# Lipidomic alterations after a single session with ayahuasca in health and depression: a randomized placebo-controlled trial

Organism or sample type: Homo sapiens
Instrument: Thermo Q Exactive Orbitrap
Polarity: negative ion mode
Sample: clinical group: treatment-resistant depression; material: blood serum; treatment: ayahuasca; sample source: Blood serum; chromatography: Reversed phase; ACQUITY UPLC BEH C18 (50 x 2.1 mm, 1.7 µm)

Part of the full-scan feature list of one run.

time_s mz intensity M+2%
41 396.9306 2.1e5 -
41 115.9207 1.1e5 -
41 172.9504 9.9e4 -
41 282.9481 7.9e4 -
41 414.8869 2.1e5 -
41 474.8535 1.3e5 -
41 224.0617 1.3e5 -
41 205.9891 1.2e5 -
41 470.6684 1.2e5 -
41 376.8913 1.1e5 -
41 125.0431 9.0e4 -
42 141.0110 2.1e5 -
42 336.9641 1.6e5 -
42 158.9754 1.5e5 -
42 125.9001 1.5e5 -
42 336.9095 1.3e5 -
42 165.0408 8.9e4 -
42 263.6283 8.6e4 -
42 556.8566 8.4e4 -
42 381.0090 8.0e4 -
42 143.9913 8.0e4 -
42 271.2279 6.9e4 -
43 255.6308 3.1e5 -
43 305.0238 2.9e5 -
43 255.9604 1.1e5 -
43 387.0259 7.7e4 -
43 171.9811 1.4e5 -
43 142.9097 1.3e5 -
43 290.8837 1.1e5 -
43 141.0093 7.9e4 -
44 208.9236 2.3e5 -
44 204.9811 1.3e5 -
44 297.1706 1.2e5 -
44 512.2687 1.1e5 -
44 111.0199 8.5e4 -
44 471.2414 8.3e4 -
45 252.8841 4.3e5 -
45 171.8317 2.3e5 -
45 230.0122 1.9e5 -
45 410.7319 1.5e5 -
